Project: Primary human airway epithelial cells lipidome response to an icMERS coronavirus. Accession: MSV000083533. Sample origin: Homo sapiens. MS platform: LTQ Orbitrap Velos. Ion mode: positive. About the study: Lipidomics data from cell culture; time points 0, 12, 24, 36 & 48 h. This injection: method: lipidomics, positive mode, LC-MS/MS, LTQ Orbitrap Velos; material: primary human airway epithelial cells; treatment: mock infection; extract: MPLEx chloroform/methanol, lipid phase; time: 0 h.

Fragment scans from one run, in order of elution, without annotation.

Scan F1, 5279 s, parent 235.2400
     Mass      Int.
 118.1229       100
 193.0207        12
 179.1072         8
 207.0808         6
 105.0337         5
 156.9993         4
 217.1958         3
 132.9634         3
  95.0859         2
 133.1018         2
 193.1235         2
 132.1390         2
 121.1015         2
 165.1368         2
 109.1011         2
 161.1324         2
 147.1174         1
 175.1109         1

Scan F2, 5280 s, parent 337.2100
     Mass      Int.
 337.2135       100
 104.9923        44
 123.1167        41
 109.1020        36
 151.1482        34
 319.2635        30
 291.0095        27
 314.2105        25
 121.1009        24
 247.1572        24
 179.0242        22
 110.8881        22
 162.9049        21
 133.9832        20

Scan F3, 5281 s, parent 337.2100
     Mass      Int.
 319.2406       100
 277.1599        43
 295.2045        27
 279.2397        24
 320.1743        14
 301.3320        13
 291.2293        10
 263.2047         9
 151.1243         9
 293.1982         9
 278.2041         8
 294.0632         7
 109.0542         7
 237.0949         7
 238.1249         6
 261.2913         6
 253.1866         5
 249.1018         5

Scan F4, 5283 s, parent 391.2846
     Mass      Int.
 279.1139       100
 148.9999        81
 113.0568        26
 261.0685        25
 166.9785        22
 373.2521         7
 391.2888         5
 279.7449         3
 331.2801         2
 374.1687         1
 347.3171         1
 293.2367         1
 259.7791         1
 333.2388         1
 277.2026         1

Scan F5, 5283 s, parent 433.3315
     Mass      Int.
  98.9845       100
 210.9507        18
 208.9536        16
 149.0235         5
 154.1209         3
 320.9192         2
 392.8472         2
 123.0410         1
 322.9185         1
 212.9480         1
  95.0862         1
 288.9098         1
 415.3285         1
 117.0689         1
 229.2807         1
 271.1097         1
 366.1698         1

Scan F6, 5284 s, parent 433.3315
     Mass      Int.
 320.8826       100
 415.2527        63
 322.8676        61
 289.0293        51
 275.1401        48
 416.3102        38
 127.0739        21
 373.2399        20
 141.0209        19
 210.8838        13
 318.9048        12
 293.1641        10
 307.2012         9
 375.2603         9
 321.9873         9
 149.0271         7
 374.1191         7
 345.1215         7

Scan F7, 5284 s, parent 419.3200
     Mass      Int.
 360.8395       100
 149.0236        19
 117.0701        13
 335.8317         4
 378.8492         3
 377.8427         3
 359.8336         2
 302.9282         2
 353.8452         1
 123.0425         1
 263.9014         1
 140.1051         1
 281.9137         1

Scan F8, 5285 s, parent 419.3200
     Mass      Int.
 275.1176       100
 401.3071        51
 127.1463        44
 297.1314        30
 293.1408        27
 149.0348        18
 402.3005        17
  85.0607        16
 361.1570        12
 359.1350        11
 345.0881         9
 360.1449         9
 377.1566         8
 289.2760         8
 274.0392         7
 410.9210         7
 221.0983         7
 261.1476         6

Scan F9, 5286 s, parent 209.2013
     Mass      Int.
 191.0485       100
 148.9758        60
 167.1235        40
 151.1155         6
 192.0657         6
 125.1122         6
 124.1226         4
 173.2210         3
 174.1109         2
 119.1530         2
 116.1321         2
 109.0673         2
 101.0296         1
  62.9807         1
 168.8862         1
 171.1257         1
 137.1643         1

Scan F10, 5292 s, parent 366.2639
     Mass      Int.
 348.3234       100
 306.2330        54
 349.3093        46
 307.2415        33
 324.3274        15
 331.2170        13
 321.3404        11
 308.2164        11
 279.1143        10
 322.7960        10
 281.1178         9
 330.3281         9
 295.2343         9
 305.0700         9
 268.2738         8
 264.1696         8
 309.1201         7
 282.2632         7

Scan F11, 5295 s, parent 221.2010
     Mass      Int.
 203.1292       100
 179.1474        20
 204.0177        18
 118.1419        18
 180.1157        17
 177.1161        16
 161.0740        15
 163.1627        13
 165.1164        10
 123.1310         8
 109.0851         7
 116.9991         7
 175.8668         7
 137.1202         5
 187.0889         5
 149.0830         4
 136.0347         4
 186.1882         4

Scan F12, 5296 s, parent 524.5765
     Mass      Int.
 506.5276       100
 507.6116        63
 464.3815        15
 268.2467        13
 466.3264        10
 465.3103         9
 467.2590         8
 488.9769         8
 439.1480         7
 451.8961         6
 479.9936         6
 479.2225         5
 440.0911         5
 481.2647         5
 367.4470         5
 351.3099         4

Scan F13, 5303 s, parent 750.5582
     Mass      Int.
 707.5614       100
 732.8180        25
 626.6560        23
 690.6556        12
 733.8168        12
 732.0662        11
 652.6917        10
 390.3770        10
 387.0686         7
 665.5087         6
 609.5535         6
 627.6158         6
 604.4937         5
 663.5795         5
 529.2286         5
 715.2249         4
 708.7970         4
 412.3705         4

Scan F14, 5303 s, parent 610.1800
     Mass      Int.
 355.0706       100
 285.0101        28
 221.0846        23
 299.0622        22
 239.0953        17
 149.0452        15
 281.0519        11
 400.9856        11
 415.0372        10
 418.9960         8
 591.6644         7
 167.0557         6
 296.3317         5
 297.3352         5
 353.3979         5
 344.9769         4
 352.3936         3
 225.0435         3

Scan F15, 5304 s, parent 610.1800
     Mass      Int.
 355.0984       100
 591.7393         6
 577.1362         6
 592.6345         6
 371.1266         5
 281.1322         5
 593.4161         4
 221.0875         4
 415.1774         2
 267.0786         1
 489.2019         1
 356.1217         1
 283.2742         1

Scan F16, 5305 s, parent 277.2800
     Mass      Int.
 146.1632       100
 132.1472        36
 259.2100        12
 217.2484         4
 231.2119         3
 235.2353         3
 219.2659         2
 260.1963         2
 203.2238         2
 123.1479         2
 221.2186         1
 193.0949         1
 218.1809         1
 233.2588         1
 241.2460         1
 250.1956         1
 147.1424         1

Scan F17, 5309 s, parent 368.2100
     Mass      Int.
 132.0589       100
 350.2946        69
 351.2462        35
 308.1237        30
 326.2254        23
 324.2762        15
 322.3481        15
 294.2048        12
 283.1827        12
 307.2820        12
 310.1766         9
 292.3100         8
 309.1459         8
 293.2852         8
  86.1204         8
 327.1142         7
 278.8913         7
 332.0739         6

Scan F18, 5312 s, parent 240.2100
     Mass      Int.
 181.1702       100
 240.2086        76
 100.1123        26
 100.0759        10
 164.1438         3
 141.1026         3
 114.0915         3
 180.1004         3
  98.0966         2
  99.0919         2
 223.1813         2
 141.1279         2
 142.1104         1
 105.0338         1

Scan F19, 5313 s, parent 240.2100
     Mass      Int.
 181.1823       100
 100.0685        44
 222.1707        15
 180.1115        11
 181.8718        10
 223.2200         7
 164.1500         4
 198.2377         4
 114.1412         4
 142.0426         1
 165.0292         1

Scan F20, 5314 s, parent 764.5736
     Mass      Int.
 746.6171       100
 747.5883        64
 705.5886        37
 623.6327        36
 706.6974        35
 640.6217        27
 721.5238        25
 704.3075        24
 729.7067        18
 575.6672        18
 577.6982        17
 688.6016        15
 676.7314        15
 661.2026        14
 184.0965        13
 627.4834        13
 507.3192        12
 720.4783        11

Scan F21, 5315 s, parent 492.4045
     Mass      Int.
 447.3617       100
 474.4337        61
 432.2164        40
 475.3815        35
 433.2712        24
 484.0295        21
 434.3016        19
 407.2492        13
 411.1824        11
 418.8434         9
 429.2997         7
 449.4151         7
 457.4303         7
 431.2164         6
 415.4200         5
 286.1036         5
 464.3913         5
 343.0736         5

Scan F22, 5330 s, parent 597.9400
     Mass      Int.
 580.6038       100
 581.4816        83
 538.1953        63
 579.6639        43
 539.7697        27
 537.2755        25
 540.6088        24
 513.3482        23
 512.6573        16
 421.4032        16
 495.9770        15
 562.4296        15
 509.6589        15
 523.4140        12
 413.3857        11
 559.3174        11
 565.3126        11
 554.4837        11

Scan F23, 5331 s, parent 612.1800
     Mass      Int.
 357.0678       100
 355.0704        67
 356.0705        40
 221.0845        32
 285.0099        28
 149.0450        27
 287.0074        24
 299.0618        23
 239.0951        22
 301.0591        18
 402.9829        14
 300.0620        14
 286.0104        13
 223.0811        12
 167.0559        12
 420.9933        11
 281.0514        11
 417.0343        10

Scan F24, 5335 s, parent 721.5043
     Mass      Int.
 184.0736       100
 185.0762        10
 595.3279         5
 399.0335         5
 389.4121         4
 603.1349         4
 440.2207         4
 694.2884         4
 348.8167         4
 670.9102         4
 684.3089         4
 625.6885         4
 158.9898         4
 702.0424         4
 134.9084         4
 309.0197         4
 441.2846         4
 124.8972         3

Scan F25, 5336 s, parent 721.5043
     Mass      Int.
 661.7206       100
 703.7880        84
 703.0773        64
 704.6978        56
 597.7094        39
 595.5268        38
 663.5621        30
 184.2248        27
 636.4058        24
 686.2335        20
 632.8312        19
 623.6893        18
 571.4138        16
 606.8483        15
 637.6078        15
 677.5104        15
 660.5618        15
 596.5449        14

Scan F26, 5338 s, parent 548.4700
     Mass      Int.
 530.6099       100
 531.4774        56
 475.4067        50
 488.1410        40
 489.2910        33
 490.3759        19
 504.7491        13
 416.0888        12
 529.7745        11
 513.4297        10
 444.6515        10
 418.4168         9
 471.2916         9
 461.3620         9
 491.2747         9
 460.2608         8
 532.1094         6
 348.2094         6

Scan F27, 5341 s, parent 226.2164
     Mass      Int.
 167.2021       100
 166.1053        96
 208.1853        38
  86.1165        21
 150.1595        19
 209.1334        15
 141.1816        11
 184.1698         8
 182.1290         4
 124.0976         3
 185.0720         3
 136.1281         2
 190.1715         2
 154.1484         2
 125.0814         2
 113.0592         2
 210.0896         2
 114.0903         2

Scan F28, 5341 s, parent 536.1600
     Mass      Int.
 299.0621       100
 476.8709        61
 415.0369        54
 281.0515        49
 149.0451        38
 417.8577        29
 167.0557        16
 359.0288        15
 320.9198        12
 344.9770        12
 221.0846         9
 503.1084         9
 223.0638         9
 451.8626         8
 239.0950         6
 358.8443         6
 341.0183         6
 477.8731         6

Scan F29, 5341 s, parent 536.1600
     Mass      Int.
 519.1631       100
 503.1538        34
 281.0708        17
 517.6602         4
 476.0730         3
 476.9153         3
 477.9035         2
 417.9508         2
 299.0576         1

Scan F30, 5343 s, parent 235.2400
     Mass      Int.
 118.1229       100
 193.0207        11
 179.1070         7
 207.0807         6
 105.0336         5
 156.9995         4
 132.9632         4
 217.1960         4
 132.1383         3
 165.1378         2
 175.1481         2
 109.1018         2
  95.0858         2
 217.1569         2
 193.1213         2
 147.1168         2
 123.0805         1
 161.1325         1

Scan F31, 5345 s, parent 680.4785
     Mass      Int.
 662.5308       100
 620.1328        70
 621.2238        32
 663.5038        30
 624.4323        20
 636.4361        17
 595.2753        17
 622.2598        15
 596.0919        12
 562.6292        10
 593.0796        10
 577.4610         9
 568.4103         9
 579.5335         8
 576.0200         8
 637.1969         8
 605.9138         8
 644.5333         7

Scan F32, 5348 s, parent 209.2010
     Mass      Int.
 191.0909       100
 148.9777        54
 167.0997        34
 163.1483         9
 182.2066         6
 151.0404         6
 192.0312         6
 152.1509         5
 139.1775         4
 181.1976         4
 153.1339         3
 135.0790         3
 100.0787         2
 109.0651         2
 137.1220         2
 176.8464         2
 167.8315         2
 173.1492         2

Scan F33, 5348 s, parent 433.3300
     Mass      Int.
  98.9844       100
 210.9505        31
 208.9532        25
 320.9198         7
 149.0237         4
 322.9197         4
 212.9475         3
 154.1205         3
 392.8545         2
  95.0855         2
 285.1297         1
 382.2356         1
 280.2451         1

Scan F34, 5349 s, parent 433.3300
     Mass      Int.
 320.9297       100
 322.9186        81
 289.1461        54
 415.2903        49
 275.2049        40
 141.0959        37
 416.3845        26
 127.1083        24
 373.0481        23
 318.9495        18
  85.1082        16
 307.2041        16
 375.2934        15
 210.9163        14
 390.3262        11
 397.2650         9
 209.0408         9
 322.0127         9

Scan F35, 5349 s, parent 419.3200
     Mass      Int.
 360.8394       100
 149.0236        17
 117.0701        13
 359.8289         5
 378.8503         4
 335.8303         2
 197.0795         2
 377.8439         2
  91.0545         2
 271.1147         1
 302.9249         1
 211.0956         1
 137.0581         1

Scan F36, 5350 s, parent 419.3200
     Mass      Int.
 275.1279       100
 127.0477        47
 401.3510        46
 293.1572        36
 402.2994        19
 221.1617        16
 359.2121        14
 297.1671        14
 361.1220        11
 149.0287        11
 345.0932        10
 375.2726         6
 360.1917         6
 383.7304         5
 307.1776         4
 289.2675         4
 363.1924         4
 302.3201         4

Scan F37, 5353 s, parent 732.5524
     Mass      Int.
 184.0158       100
 715.6230        46
 714.7916        27
 672.7114        15
 713.8086        13
 591.5967        12
 671.8323         7
 716.4207         7
 647.4567         7
 547.4742         6
 673.5349         6
 674.5851         6
 365.3563         4
 631.2033         4
 476.3289         4
 353.2833         4
 637.4010         3
 521.2236         3

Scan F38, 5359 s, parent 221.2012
     Mass      Int.
 203.2336       100
 161.2016        28
 179.0912        23
 193.0798        16
 165.1170        13
 164.1127        10
 136.1678        10
 121.0777         9
 177.1998         8
 149.1080         7
 178.1763         7
 175.2066         7
 147.1435         6
 150.0248         6
 133.1278         6
 152.0669         5
 124.0663         5
 101.1347         5

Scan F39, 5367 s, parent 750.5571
     Mass      Int.
 707.6110       100
 732.8115        35
 626.6724        20
 733.6699        15
 690.6340        13
 390.3116        13
 609.5628        12
 652.4005         8
 732.1279         8
 387.0222         8
 714.5614         7
 412.4203         7
 708.4495         6
 627.6040         6
 665.7233         6
 507.4500         5
 706.3271         5
 719.8202         5

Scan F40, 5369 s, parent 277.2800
     Mass      Int.
 146.1107       100
 132.0966        40
 259.2527        15
 217.0714         5
 203.1843         5
 235.1396         4
 260.2472         2
 249.2507         2
 219.0937         2
 221.1807         2
 231.2394         2
 233.0809         2
 151.1432         2
 233.9656         1
 149.1079         1
 163.1300         1
 193.1064         1
 160.1780         1

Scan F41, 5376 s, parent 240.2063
     Mass      Int.
 181.1679       100
 100.0999        34
 222.1782        11
 180.1144         9
 223.1609         6
 141.1473         6
 164.1328         4
 198.1390         4
 114.1210         3
 182.1678         1
 194.1369         1
 183.1677         1
 105.0771         1

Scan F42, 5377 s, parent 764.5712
     Mass      Int.
 746.6328       100
 747.6150        84
 704.3197        68
 721.6100        37
 706.6398        30
 640.6689        28
 705.7109        23
 605.7401        23
 728.3569        18
 738.3890        18
 623.5985        17
 707.6465        15
 722.6396        13
 508.4282        13
 365.3558        13
 679.7107        13
 732.7885        12
 335.3069        12

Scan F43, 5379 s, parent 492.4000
     Mass      Int.
 474.3152       100
 447.4624        94
 432.2760        54
 475.3840        46
 433.3858        24
 434.3616        20
 407.2351        13
 404.2022        12
 446.7058        11
 378.3533        10
 461.2508         9
 411.2721         9
 457.3523         8
 448.4510         8
 408.0369         8
 405.2441         8
 456.3403         8
 451.1484         6

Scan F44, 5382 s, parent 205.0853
     Mass      Int.
 148.9651       100
 163.0777        34
 187.1883        30
 169.0332         6
 128.0940         6
 135.1148         6
 201.2592         5
 160.1191         5
 144.1360         4
 102.1133         4
 147.0938         3
 187.9924         2
 176.9457         2
  93.1183         2

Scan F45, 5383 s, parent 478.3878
     Mass      Int.
 419.8528       100
 322.9152        39
 360.8391        36
 418.8569        14
 304.9043        13
 263.9013         9
 281.9144         6
 437.8641         3
 167.9935         2
  97.1021         2
 125.0995         2
 394.8475         2
 359.8475         2
 320.6668         2
 346.9666         2
 329.9948         2
 212.0365         2
 474.0825         2

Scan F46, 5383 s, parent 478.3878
     Mass      Int.
 461.2458       100
 460.3345        77
 418.4442        47
 420.1434        41
 419.3626        41
 393.2124        20
 435.2663        19
 434.3806        17
 349.2360        16
 360.9798        14
 450.3481        13
 371.0722        12
 362.2218        11
 421.1486        11
 390.2697        10
 365.6642        10
 437.1934        10
 443.3103        10

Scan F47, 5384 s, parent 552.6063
     Mass      Int.
 534.7048       100
 535.6537        83
 496.4244        41
 313.2662        15
 297.3486        13
 493.3689        13
 492.3399        12

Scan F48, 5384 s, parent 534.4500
     Mass      Int.
 474.8732       100
 415.8610        62
 492.8824        49
 288.9099        46
 306.9199        34
 300.9102        32
 433.8707        25
 475.8730        24
 347.9212        24
 322.9138        21
 493.8833        15
 317.9109        13
 356.8468        13
 320.9190        12
 318.9227        11
 304.9065         9
 390.8529         9
 263.9005         8

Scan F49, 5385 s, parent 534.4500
     Mass      Int.
 516.3842       100
 474.1114        66
 474.9634        63
 517.3322        59
 476.0115        32
 415.8596        28
 492.1844        19
 477.0346        18
 450.1467        18
 499.3196        16
 449.1451        14
 433.8704        13
 417.0198        13
 490.2573        12
 491.2050        10
 461.2418        10
 430.1246         9
 296.2407         8

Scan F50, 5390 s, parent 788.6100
     Mass      Int.
 184.0280       100
 603.6142        40
 770.8118        13
 728.7317         7
 771.6036         7
 770.0906         5
 185.0309         5
 552.7540         4
 730.5896         3
 752.7443         3
 727.5513         3
 703.5516         3
 729.7280         3
 746.7051         2
 524.4875         2
 186.0759         2
 604.2665         2
 745.4762         2

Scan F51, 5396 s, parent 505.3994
     Mass      Int.
 487.5320       100
 497.1049        48
 445.3514        45
 447.3448        22
 488.5596        19
 420.1681        17
 281.0957        17
 283.1457        15
 446.3523        15
 417.3455        15
 471.2737        12
 469.5035        11
 431.3483        10
 443.3614         9
 420.9668         8
 461.4222         7
 463.2139         7
 379.3099         7

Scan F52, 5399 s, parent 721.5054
     Mass      Int.
 703.7594       100
 661.7363        84
 595.4976        53
 597.6292        45
 704.6143        35
 663.7516        31
 685.6946        24
 635.5093        22
 580.6868        22
 589.3907        22
 712.6580        22
 606.6938        19
 677.5515        18
 660.9119        18
 693.7804        17
 598.6079        17
 691.1816        16
 702.7288        15

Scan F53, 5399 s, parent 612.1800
     Mass      Int.
 357.0677       100
 285.0099        79
 149.0450        60
 287.0068        60
 355.0699        55
 221.0847        50
 299.0619        37
 239.0949        37
 301.0593        37
 356.0708        34
 286.0103        29
 223.0809        24
 167.0555        23
 402.9828        21
 420.9937        21
 283.0488        20
 241.0925        18
 281.0521        18

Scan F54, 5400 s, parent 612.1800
     Mass      Int.
 357.0621       100
 355.0543        61
 356.0553        33
 595.3510        16
 594.5284        11
 579.3026         9
 593.8375         8
 551.7578         7
 373.0901         7
 283.1645         6
 527.3044         5
 552.4612         5
 221.0706         4
 554.3873         4
 553.3104         4
 281.1962         3
 371.1182         3
 269.0758         3

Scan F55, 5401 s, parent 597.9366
     Mass      Int.
 580.4440       100
 581.5544        73
 537.7828        69
 579.4976        49
 538.5997        43
 513.0965        30
 554.5617        23
 496.5450        22
 478.3171        20
 539.4695        19
 540.2611        15
 553.6605        15
 271.2822        10
 469.4225        10
 423.4425        10
 467.3877         9
 584.2938         9
 511.4287         9
